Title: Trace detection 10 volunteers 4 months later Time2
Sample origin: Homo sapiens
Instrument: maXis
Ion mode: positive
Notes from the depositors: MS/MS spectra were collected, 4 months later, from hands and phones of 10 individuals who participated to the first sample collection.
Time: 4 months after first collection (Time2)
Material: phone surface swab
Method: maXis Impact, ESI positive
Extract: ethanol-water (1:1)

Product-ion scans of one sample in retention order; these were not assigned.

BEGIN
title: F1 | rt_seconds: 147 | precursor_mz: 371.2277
|m/z|I(rel)|
|:-:|:-:|
|89.057|571|
|118.049|194|
|133.087|560|
|162.066|147|
|175.095|262|
|177.114|647|
|179.057|234|
|197.957|175|
|207.082|179|
|207.119|246|
|217.136|163|
|233.142|194|
|239.142|179|
|246.099|290|
|250.105|190|
|251.078|187|
|255.016|254|
|265.074|214|
|267.110|155|
|268.132|187|
|272.086|230|
|278.080|187|
|310.039|175|
|312.163|234|
|327.200|250|
|330.983|182|
|346.139|226|
|352.179|194|
|353.228|222|
|354.074|171|
|354.108|175|
|355.097|206|
|355.195|226|
|356.152|179|
|369.201|222|
|371.233|1000|
END

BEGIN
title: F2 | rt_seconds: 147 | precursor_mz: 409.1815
|m/z|I(rel)|
|:-:|:-:|
|89.058|114|
|159.048|114|
|188.130|142|
|189.134|79|
|207.062|100|
|221.066|96|
|222.082|114|
|223.091|108|
|224.145|108|
|239.133|102|
|243.058|146|
|262.111|112|
|278.152|94|
|279.090|77|
|285.167|106|
|309.244|110|
|311.049|71|
|312.906|126|
|313.117|93|
|315.219|100|
|323.230|87|
|327.088|136|
|339.242|91|
|340.662|110|
|345.184|91|
|347.254|108|
|354.187|96|
|360.904|83|
|368.230|87|
|369.954|65|
|387.196|71|
|388.815|93|
|389.012|91|
|391.193|93|
|407.183|173|
|409.185|1000|
END

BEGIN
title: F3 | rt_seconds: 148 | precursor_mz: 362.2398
|m/z|I(rel)|
|:-:|:-:|
|137.060|111|
|165.065|74|
|173.047|91|
|181.049|124|
|183.004|95|
|192.065|132|
|211.024|85|
|225.040|115|
|232.066|111|
|234.082|78|
|244.089|124|
|245.147|109|
|251.119|97|
|255.112|78|
|269.107|74|
|270.110|105|
|289.086|95|
|291.147|66|
|300.178|109|
|302.150|120|
|303.081|134|
|305.090|89|
|317.095|68|
|320.064|93|
|329.172|124|
|329.201|66|
|333.068|80|
|335.109|103|
|335.178|120|
|342.170|64|
|343.124|93|
|345.158|82|
|345.340|49|
|360.110|122|
|360.258|97|
|362.243|1000|
END

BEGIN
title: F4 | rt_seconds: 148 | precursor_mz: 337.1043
|m/z|I(rel)|
|:-:|:-:|
|84.074|221|
|120.086|403|
|139.050|177|
|145.085|190|
|151.037|190|
|162.899|217|
|167.003|230|
|171.081|208|
|179.033|195|
|197.045|203|
|197.073|203|
|199.126|199|
|209.117|221|
|212.176|230|
|219.079|248|
|224.097|248|
|227.170|221|
|231.156|208|
|234.082|186|
|237.094|212|
|244.995|208|
|246.202|221|
|269.150|296|
|272.063|212|
|281.149|270|
|282.097|248|
|290.136|283|
|297.168|288|
|314.075|296|
|316.075|288|
|319.281|208|
|321.055|226|
|329.132|248|
|335.149|221|
|335.175|350|
|337.103|1000|
END

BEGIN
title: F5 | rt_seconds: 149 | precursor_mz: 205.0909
|m/z|I(rel)|
|:-:|:-:|
|86.019|70|
|87.043|73|
|106.049|70|
|123.084|45|
|138.022|69|
|140.054|78|
|145.010|40|
|145.042|49|
|145.068|61|
|149.026|47|
|151.076|35|
|161.064|164|
|161.133|68|
|163.074|43|
|163.092|47|
|164.960|62|
|182.980|60|
|183.077|154|
|185.077|54|
|187.097|62|
|189.049|49|
|189.131|79|
|195.036|21|
|196.083|71|
|205.091|1000|
END

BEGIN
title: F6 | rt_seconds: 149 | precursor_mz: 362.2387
|m/z|I(rel)|
|:-:|:-:|
|80.948|71|
|99.039|157|
|105.035|81|
|127.962|116|
|135.025|86|
|157.101|109|
|163.077|115|
|167.069|92|
|169.129|102|
|191.038|76|
|194.117|108|
|205.088|109|
|209.117|88|
|211.936|81|
|233.075|101|
|247.136|72|
|250.089|72|
|251.116|83|
|261.059|88|
|261.129|71|
|262.047|83|
|262.140|81|
|274.112|85|
|278.014|79|
|285.087|86|
|285.110|127|
|305.254|72|
|305.751|71|
|317.128|102|
|318.117|113|
|319.118|85|
|343.777|134|
|346.128|88|
|360.212|145|
|360.250|97|
|362.238|1000|
END

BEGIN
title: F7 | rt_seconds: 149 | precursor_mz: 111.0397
|m/z|I(rel)|
|:-:|:-:|
|79.017|769|
|79.999|961|
|82.023|872|
|83.994|551|
|87.004|551|
|88.023|833|
|88.998|846|
|90.008|923|
|91.003|615|
|96.010|859|
|97.028|910|
|98.008|539|
|98.956|526|
|99.012|846|
|99.126|192|
|99.857|269|
|100.010|654|
|100.032|641|
|100.109|128|
|102.020|667|
|109.019|1000|
END

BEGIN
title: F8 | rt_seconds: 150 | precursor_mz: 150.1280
|m/z|I(rel)|
|:-:|:-:|
|91.051|27|
|105.078|21|
|110.010|56|
|113.964|38|
|121.054|36|
|128.016|55|
|132.003|132|
|135.102|86|
|139.034|38|
|139.050|39|
|150.128|1000|
END

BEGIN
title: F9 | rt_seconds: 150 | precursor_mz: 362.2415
|m/z|I(rel)|
|:-:|:-:|
|84.041|54|
|105.035|49|
|136.009|57|
|145.121|64|
|163.077|43|
|167.073|53|
|188.024|47|
|189.093|59|
|191.002|44|
|198.851|59|
|205.080|51|
|209.051|58|
|220.137|54|
|227.038|60|
|229.926|48|
|241.076|49|
|244.895|55|
|249.083|48|
|249.180|45|
|250.080|63|
|267.168|60|
|273.102|62|
|281.065|55|
|281.145|58|
|299.120|60|
|299.158|73|
|312.659|81|
|319.086|52|
|319.129|65|
|319.271|45|
|340.189|48|
|342.236|50|
|342.262|46|
|345.116|72|
|346.165|50|
|362.243|1000|
END

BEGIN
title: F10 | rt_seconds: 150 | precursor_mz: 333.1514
|m/z|I(rel)|
|:-:|:-:|
|110.069|72|
|126.091|92|
|144.039|124|
|145.046|96|
|151.069|108|
|157.993|104|
|160.106|66|
|165.078|84|
|171.074|128|
|198.038|114|
|211.001|102|
|216.000|108|
|223.094|112|
|225.075|94|
|228.206|122|
|232.077|82|
|250.152|160|
|251.094|88|
|252.863|68|
|267.145|68|
|281.099|102|
|283.034|76|
|286.901|84|
|287.083|96|
|290.116|100|
|291.164|84|
|291.748|108|
|294.963|112|
|313.712|100|
|314.139|78|
|317.307|84|
|329.876|94|
|331.121|80|
|331.164|74|
|331.230|92|
|333.150|1000|
END

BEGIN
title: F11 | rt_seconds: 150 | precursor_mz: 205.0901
|m/z|I(rel)|
|:-:|:-:|
|95.088|147|
|115.077|197|
|124.081|197|
|130.999|153|
|131.017|44|
|134.106|153|
|139.991|166|
|141.095|169|
|143.991|94|
|144.996|178|
|145.949|175|
|149.095|162|
|159.096|62|
|163.942|153|
|168.013|169|
|168.111|169|
|183.082|188|
|185.069|166|
|186.032|228|
|187.029|181|
|193.095|213|
|195.056|162|
|205.090|1000|
END

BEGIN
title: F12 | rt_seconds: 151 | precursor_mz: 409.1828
|m/z|I(rel)|
|:-:|:-:|
|122.107|127|
|123.046|130|
|123.081|183|
|166.051|180|
|183.096|122|
|184.072|130|
|193.098|144|
|195.114|122|
|209.051|152|
|224.139|125|
|233.072|147|
|237.100|163|
|239.084|130|
|239.124|161|
|245.032|163|
|267.080|133|
|269.003|133|
|280.225|147|
|320.984|125|
|321.212|161|
|322.226|127|
|323.221|139|
|330.167|144|
|335.076|177|
|339.217|205|
|341.236|227|
|347.106|163|
|348.186|150|
|349.171|147|
|350.184|266|
|365.067|172|
|370.085|133|
|375.001|175|
|375.136|133|
|407.190|803|
|409.184|1000|
END

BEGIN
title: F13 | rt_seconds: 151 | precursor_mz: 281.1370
|m/z|I(rel)|
|:-:|:-:|
|89.056|170|
|96.959|208|
|120.082|243|
|133.036|182|
|149.094|185|
|155.916|208|
|156.889|224|
|167.990|182|
|169.091|208|
|176.996|124|
|209.083|201|
|215.053|205|
|215.757|112|
|221.116|135|
|223.094|340|
|227.072|309|
|234.040|143|
|236.993|154|
|237.128|154|
|245.144|193|
|251.081|235|
|251.119|185|
|259.075|158|
|262.118|108|
|263.192|243|
|265.119|124|
|265.142|151|
|266.983|131|
|268.080|301|
|271.115|232|
|273.098|251|
|279.111|120|
|281.137|1000|
END

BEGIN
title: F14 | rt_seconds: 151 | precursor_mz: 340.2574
|m/z|I(rel)|
|:-:|:-:|
|85.026|408|
|89.060|376|
|90.060|401|
|96.079|682|
|101.064|338|
|115.073|382|
|126.060|331|
|130.997|382|
|133.089|350|
|137.130|357|
|161.065|287|
|163.075|427|
|163.102|401|
|165.049|299|
|184.091|318|
|195.092|357|
|209.163|707|
|210.149|433|
|210.169|299|
|225.057|325|
|265.094|376|
|273.029|350|
|275.079|395|
|283.114|325|
|283.145|306|
|300.012|306|
|301.066|478|
|302.105|350|
|316.071|376|
|317.027|427|
|321.133|331|
|321.162|325|
|321.190|357|
|322.254|694|
|332.107|306|
|340.261|1000|
END

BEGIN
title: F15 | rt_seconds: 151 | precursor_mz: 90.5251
|m/z|I(rel)|
|:-:|:-:|
|79.016|632|
|85.016|164|
|88.025|1000|
|88.103|93|
END

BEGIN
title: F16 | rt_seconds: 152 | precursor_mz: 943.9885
|m/z|I(rel)|
|:-:|:-:|
|167.993|109|
|177.089|98|
|232.013|183|
|251.122|101|
|271.106|196|
|281.079|163|
|283.114|131|
|307.106|142|
|311.000|131|
|311.123|158|
|313.141|153|
|320.046|123|
|331.146|131|
|344.017|144|
|400.080|142|
|402.169|131|
|407.973|112|
|423.133|147|
|429.143|120|
|453.160|131|
|468.393|106|
|476.117|101|
|476.917|109|
|488.939|150|
|503.069|114|
|521.142|109|
|658.141|123|
|690.710|139|
|718.629|112|
|746.943|131|
|755.228|109|
|803.205|128|
|823.753|104|
|899.228|136|
|940.408|153|
|943.984|1000|
END

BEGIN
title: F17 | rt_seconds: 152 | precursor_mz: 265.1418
|m/z|I(rel)|
|:-:|:-:|
|98.976|293|
|98.991|259|
|99.045|323|
|107.068|204|
|111.044|224|
|115.077|264|
|123.044|204|
|125.054|199|
|133.098|199|
|147.093|269|
|155.048|259|
|155.112|244|
|166.089|348|
|166.854|259|
|167.065|279|
|167.137|239|
|169.028|383|
|169.049|234|
|180.073|289|
|186.950|323|
|201.052|303|
|203.177|269|
|205.013|229|
|207.098|348|
|211.110|274|
|211.115|209|
|214.015|274|
|221.151|234|
|223.112|259|
|226.050|338|
|232.080|209|
|236.081|219|
|253.078|483|
|259.114|284|
|260.975|358|
|265.139|1000|
END

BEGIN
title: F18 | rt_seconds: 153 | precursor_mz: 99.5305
|m/z|I(rel)|
|:-:|:-:|
|82.010|452|
|88.008|580|
|88.022|1000|
|88.090|103|
|88.998|310|
|97.008|484|
END

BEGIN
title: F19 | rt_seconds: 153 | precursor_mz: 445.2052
|m/z|I(rel)|
|:-:|:-:|
|86.095|118|
|91.055|75|
|95.050|86|
|104.032|102|
|119.087|78|
|135.078|86|
|149.099|78|
|151.061|77|
|153.091|80|
|159.078|90|
|172.090|78|
|175.083|114|
|177.118|105|
|184.126|77|
|193.087|335|
|194.095|102|
|199.111|152|
|201.083|77|
|207.025|78|
|212.110|77|
|227.119|77|
|229.128|84|
|230.133|84|
|235.135|87|
|247.135|306|
|248.127|108|
|251.022|89|
|265.145|1000|
|266.146|220|
|267.155|81|
|269.128|84|
|291.140|95|
|321.126|83|
|339.140|86|
|350.097|77|
|360.144|109|
END

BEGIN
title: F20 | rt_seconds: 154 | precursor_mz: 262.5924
|m/z|I(rel)|
|:-:|:-:|
|95.081|169|
|96.049|176|
|97.066|186|
|110.973|176|
|111.042|169|
|116.983|189|
|123.077|159|
|145.097|169|
|152.081|159|
|161.087|223|
|183.023|163|
|187.106|179|
|188.109|186|
|189.041|159|
|189.106|226|
|197.070|173|
|201.001|206|
|205.096|223|
|206.066|249|
|208.106|163|
|208.140|186|
|209.071|199|
|212.063|156|
|221.078|196|
|221.104|209|
|225.105|183|
|227.068|186|
|227.194|153|
|229.142|216|
|230.104|179|
|234.085|153|
|243.086|199|
|244.002|209|
|251.084|1000|
|253.089|213|
|260.092|206|
END

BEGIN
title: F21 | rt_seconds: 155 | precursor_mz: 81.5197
|m/z|I(rel)|
|:-:|:-:|
|79.018|1000|
|79.230|117|
END

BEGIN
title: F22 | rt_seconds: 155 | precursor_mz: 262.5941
|m/z|I(rel)|
|:-:|:-:|
|87.043|198|
|95.086|191|
|110.073|219|
|113.054|170|
|135.076|222|
|140.984|170|
|141.026|257|
|157.034|205|
|158.994|351|
|159.121|188|
|161.027|271|
|163.112|170|
|166.122|219|
|170.993|191|
|174.038|486|
|175.040|208|
|176.039|194|
|177.068|257|
|184.055|188|
|187.037|174|
|189.090|163|
|194.095|184|
|196.920|160|
|198.080|156|
|220.013|170|
|220.055|198|
|220.132|226|
|222.082|188|
|229.127|177|
|229.151|208|
|239.041|177|
|242.077|229|
|243.073|160|
|244.162|226|
|251.088|1000|
|260.088|240|
END

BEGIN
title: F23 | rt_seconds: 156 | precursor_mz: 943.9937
|m/z|I(rel)|
|:-:|:-:|
|177.089|137|
|205.050|155|
|221.104|175|
|288.085|157|
|291.086|152|
|309.115|146|
|333.970|137|
|371.199|146|
|372.935|143|
|418.011|189|
|423.159|155|
|426.126|189|
|440.781|181|
|480.491|134|
|492.121|169|
|493.036|143|
|498.233|117|
|505.093|134|
|523.197|120|
|553.574|128|
|559.057|111|
|559.834|149|
|578.153|120|
|579.182|125|
|585.002|122|
|628.232|245|
|647.128|131|
|654.174|146|
|665.580|117|
|685.531|207|
|711.683|175|
|714.229|120|
|771.089|137|
|812.606|152|
|828.151|143|
|943.995|1000|
END

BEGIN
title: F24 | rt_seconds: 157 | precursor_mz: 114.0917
|m/z|I(rel)|
|:-:|:-:|
|113.069|157|
|113.096|100|
|113.963|134|
|114.091|1000|
END

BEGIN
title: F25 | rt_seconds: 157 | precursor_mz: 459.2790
|m/z|I(rel)|
|:-:|:-:|
|89.058|604|
|103.074|575|
|107.052|688|
|113.060|679|
|122.105|528|
|168.080|623|
|174.072|651|
|195.136|519|
|203.066|925|
|209.120|490|
|215.108|641|
|215.141|1000|
|223.129|660|
|227.131|462|
|228.092|632|
|232.092|849|
|232.113|556|
|241.147|481|
|246.120|481|
|270.942|585|
|284.033|773|
|303.109|462|
|307.089|519|
|309.189|613|
|338.107|528|
|353.730|575|
|362.088|566|
|365.075|528|
|370.115|528|
|400.232|641|
|418.039|698|
|426.045|585|
|426.209|490|
|446.529|556|
|457.196|462|
|457.212|688|
END

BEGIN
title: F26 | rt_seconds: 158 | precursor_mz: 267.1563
|m/z|I(rel)|
|:-:|:-:|
|121.102|85|
|123.079|60|
|128.079|57|
|152.948|83|
|154.130|60|
|158.103|73|
|167.063|73|
|173.134|61|
|179.121|68|
|180.057|53|
|181.082|43|
|185.102|63|
|188.125|69|
|204.120|65|
|207.145|59|
|209.092|59|
|214.919|48|
|220.082|77|
|221.158|61|
|224.145|65|
|226.107|85|
|227.069|60|
|231.096|47|
|231.142|103|
|231.187|71|
|239.180|51|
|240.125|60|
|243.111|65|
|249.110|52|
|249.147|55|
|250.124|53|
|250.146|76|
|264.984|52|
|265.133|76|
|267.157|1000|
END

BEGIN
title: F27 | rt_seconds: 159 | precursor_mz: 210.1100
|m/z|I(rel)|
|:-:|:-:|
|94.066|279|
|97.068|203|
|97.988|215|
|99.045|190|
|104.051|240|
|109.071|295|
|110.059|190|
|111.082|257|
|119.061|190|
|123.085|203|
|125.982|203|
|127.078|262|
|127.117|274|
|133.094|240|
|135.050|240|
|135.115|342|
|147.089|169|
|149.060|485|
|150.124|190|
|155.018|207|
|155.068|198|
|161.080|194|
|165.137|262|
|167.032|198|
|167.050|203|
|168.075|257|
|175.151|211|
|177.994|228|
|181.068|279|
|183.085|224|
|187.130|321|
|191.148|152|
|196.995|135|
|205.079|270|
|207.099|207|
|210.113|1000|
END

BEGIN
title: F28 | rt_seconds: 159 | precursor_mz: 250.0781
|m/z|I(rel)|
|:-:|:-:|
|97.045|512|
|107.050|390|
|115.959|423|
|117.003|512|
|117.050|455|
|117.074|431|
|131.031|594|
|133.055|447|
|135.078|569|
|137.056|488|
|147.079|431|
|149.101|553|
|171.003|415|
|174.088|553|
|182.993|504|
|185.037|708|
|185.113|407|
|191.104|1000|
|193.060|830|
|197.043|496|
|198.094|390|
|198.128|496|
|201.010|463|
|205.096|439|
|205.153|398|
|206.155|496|
|206.896|480|
|209.040|398|
|210.019|415|
|215.106|423|
|217.060|423|
|231.117|537|
|233.088|407|
|237.024|415|
|245.045|447|
|250.078|756|
END

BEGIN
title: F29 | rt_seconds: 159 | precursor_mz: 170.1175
|m/z|I(rel)|
|:-:|:-:|
|97.027|739|
|97.100|602|
|100.996|511|
|105.023|682|
|107.085|284|
|110.011|602|
|113.056|557|
|113.964|614|
|119.018|602|
|121.100|750|
|124.079|636|
|125.063|648|
|125.099|455|
|125.991|591|
|129.974|705|
|133.036|1000|
|134.942|443|
|137.093|694|
|142.059|762|
|148.022|636|
|151.005|489|
|151.073|659|
|152.069|602|
|152.099|648|
|152.162|784|
|154.095|557|
|154.122|432|
|160.071|432|
|162.980|500|
|168.070|636|
END

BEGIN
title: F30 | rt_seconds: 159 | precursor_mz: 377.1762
|m/z|I(rel)|
|:-:|:-:|
|88.912|106|
|112.074|102|
|115.078|100|
|123.044|104|
|141.088|131|
|179.073|92|
|184.099|110|
|194.056|118|
|194.117|133|
|199.129|106|
|201.001|118|
|207.962|127|
|223.071|89|
|230.035|118|
|235.107|108|
|235.983|114|
|250.089|102|
|261.049|112|
|265.113|91|
|268.047|108|
|282.131|131|
|286.025|121|
|289.100|96|
|295.090|119|
|300.996|94|
|303.151|166|
|312.216|92|
|315.124|104|
|333.178|94|
|350.072|112|
|357.073|129|
|358.146|102|
|373.004|104|
|375.114|96|
|375.165|112|
|377.179|1000|
END

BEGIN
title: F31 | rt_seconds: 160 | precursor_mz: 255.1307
|m/z|I(rel)|
|:-:|:-:|
|97.102|57|
|100.040|84|
|111.086|73|
|123.081|56|
|125.054|49|
|131.111|66|
|135.115|62|
|136.858|42|
|138.034|74|
|139.991|78|
|163.107|82|
|175.106|53|
|179.110|61|
|192.996|52|
|193.871|40|
|194.012|52|
|194.936|61|
|195.100|1000|
|195.142|58|
|195.172|45|
|196.100|203|
|196.133|60|
|197.110|78|
|199.087|61|
|212.049|43|
|218.158|69|
|223.062|65|
|231.029|57|
|232.095|70|
|236.066|65|
|237.079|75|
|239.161|79|
|245.076|62|
|245.141|68|
|246.970|73|
|255.131|344|
END

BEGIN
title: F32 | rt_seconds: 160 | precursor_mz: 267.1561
|m/z|I(rel)|
|:-:|:-:|
|115.082|71|
|122.061|98|
|136.939|74|
|139.067|71|
|158.088|85|
|166.046|71|
|170.120|76|
|171.063|94|
|175.069|64|
|177.042|90|
|185.029|71|
|187.067|70|
|187.141|83|
|198.069|53|
|203.069|71|
|204.057|71|
|206.075|73|
|207.105|76|
|212.095|78|
|219.135|68|
|221.098|94|
|226.005|63|
|226.100|70|
|229.070|54|
|231.050|60|
|231.096|84|
|231.122|70|
|233.077|71|
|234.155|98|
|246.124|76|
|247.089|76|
|249.113|130|
|249.148|171|
|250.054|94|
|259.091|53|
|267.158|1000|
END

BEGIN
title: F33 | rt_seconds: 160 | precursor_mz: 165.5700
|m/z|I(rel)|
|:-:|:-:|
|84.957|286|
|91.000|206|
|108.053|377|
|112.995|286|
|119.013|286|
|121.967|314|
|123.099|274|
|125.985|1000|
|126.002|269|
|139.114|297|
|142.009|292|
|143.998|314|
|144.047|463|
|144.068|326|
|145.056|366|
|153.035|349|
|154.063|234|
|155.057|326|
|157.059|354|
|164.044|303|
END

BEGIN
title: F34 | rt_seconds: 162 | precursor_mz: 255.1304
|m/z|I(rel)|
|:-:|:-:|
|104.105|146|
|111.082|215|
|117.091|192|
|123.017|205|
|125.096|233|
|127.144|224|
|134.094|215|
|143.109|219|
|147.060|173|
|149.016|210|
|152.956|201|
|163.076|256|
|173.097|224|
|180.025|187|
|181.084|228|
|181.130|228|
|184.069|370|
|193.043|233|
|195.098|1000|
|196.099|343|
|204.071|160|
|205.013|187|
|209.016|183|
|213.105|155|
|219.105|164|
|221.148|173|
|221.175|173|
|234.073|192|
|236.102|315|
|237.102|311|
|239.059|164|
|239.105|187|
|240.097|201|
|247.108|324|
|253.151|201|
|255.129|511|
END

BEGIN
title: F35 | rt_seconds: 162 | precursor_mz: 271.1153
|m/z|I(rel)|
|:-:|:-:|
|91.055|81|
|123.095|66|
|129.054|68|
|135.080|75|
|137.058|88|
|139.053|68|
|144.010|73|
|144.063|59|
|145.051|104|
|163.109|75|
|165.129|60|
|174.067|97|
|177.057|104|
|179.190|84|
|181.055|71|
|184.055|71|
|191.046|64|
|193.084|79|
|200.136|88|
|207.053|97|
|209.068|84|
|211.131|60|
|212.034|103|
|222.105|64|
|223.094|82|
|226.122|78|
|231.138|74|
|233.060|79|
|237.112|71|
|241.079|96|
|242.103|67|
|246.755|75|
|247.171|82|
|249.067|84|
|249.118|86|
|271.115|1000|
END

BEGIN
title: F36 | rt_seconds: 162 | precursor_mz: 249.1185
|m/z|I(rel)|
|:-:|:-:|
|83.084|190|
|93.077|171|
|108.053|174|
|111.080|386|
|121.107|202|
|128.082|190|
|130.067|174|
|135.062|193|
|145.066|171|
|149.096|184|
|157.062|193|
|157.084|517|
|157.830|178|
|158.088|206|
|158.968|168|
|160.089|181|
|161.072|209|
|161.100|190|
|163.066|206|
|174.990|168|
|183.069|190|
|184.077|178|
|189.090|202|
|195.111|215|
|197.062|174|
|203.075|405|
|205.085|221|
|213.038|358|
|213.112|1000|
|213.157|184|
|214.111|607|
|227.102|221|
|231.122|884|
|233.078|190|
|233.157|168|
|237.030|215|
END

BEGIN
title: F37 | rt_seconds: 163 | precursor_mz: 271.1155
|m/z|I(rel)|
|:-:|:-:|
|79.021|118|
|111.080|76|
|121.043|80|
|127.081|78|
|137.056|76|
|139.046|102|
|139.118|120|
|148.056|94|
|149.128|78|
|155.087|97|
|158.963|73|
|163.109|87|
|179.060|90|
|182.103|87|
|184.069|90|
|185.072|116|
|197.087|82|
|198.907|85|
|201.122|101|
|202.114|118|
|207.205|90|
|208.060|137|
|209.045|80|
|215.123|99|
|227.104|108|
|229.154|73|
|229.218|104|
|240.116|113|
|240.897|78|
|245.069|83|
|253.151|76|
|258.166|76|
|260.092|97|
|261.113|92|
|264.074|89|
|271.116|1000|
END

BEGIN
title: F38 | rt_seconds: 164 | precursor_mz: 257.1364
|m/z|I(rel)|
|:-:|:-:|
|91.066|117|
|99.047|101|
|105.035|113|
|107.089|87|
|122.057|95|
|125.076|111|
|140.144|91|
|167.140|79|
|168.057|107|
|176.058|97|
|181.081|103|
|192.071|109|
|193.078|87|
|193.123|89|
|195.050|115|
|196.102|103|
|197.077|101|
|198.094|99|
|203.134|123|
|210.149|113|
|213.045|121|
|216.087|117|
|217.074|109|
|221.110|71|
|221.151|153|
|223.091|71|
|223.132|133|
|227.092|85|
|231.053|131|
|233.103|159|
|233.829|107|
|235.155|105|
|238.098|103|
|239.158|129|
|253.081|77|
|257.137|1000|
END

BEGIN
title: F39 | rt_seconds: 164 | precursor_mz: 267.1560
|m/z|I(rel)|
|:-:|:-:|
|93.069|156|
|101.059|115|
|111.084|129|
|120.034|96|
|136.121|100|
|158.932|112|
|159.078|238|
|165.083|127|
|167.065|125|
|168.054|137|
|169.075|102|
|170.068|108|
|171.141|129|
|173.115|104|
|183.025|117|
|187.076|194|
|189.084|112|
|191.069|108|
|192.109|100|
|195.075|121|
|203.067|115|
|204.080|112|
|204.168|127|
|211.070|127|
|213.038|100|
|219.102|96|
|220.099|94|
|225.105|115|
|231.103|100|
|232.113|131|
|232.153|129|
|235.098|104|
|237.112|177|
|249.112|1000|
|250.114|344|
|267.156|681|
END

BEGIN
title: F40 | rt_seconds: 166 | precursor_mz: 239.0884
|m/z|I(rel)|
|:-:|:-:|
|83.084|85|
|91.077|83|
|97.096|106|
|105.074|118|
|107.083|104|
|116.070|92|
|120.075|118|
|127.038|143|
|133.104|108|
|156.063|118|
|157.074|123|
|162.087|83|
|177.079|145|
|177.129|87|
|178.089|139|
|178.118|81|
|179.108|94|
|181.808|81|
|195.977|104|
|198.038|92|
|198.077|104|
|199.076|92|
|201.083|141|
|205.116|87|
|205.140|121|
|207.996|110|
|208.068|112|
|208.108|108|
|211.088|133|
|213.039|125|
|215.243|108|
|220.105|121|
|221.107|106|
|222.141|116|
|223.133|94|
|239.091|1000|
END
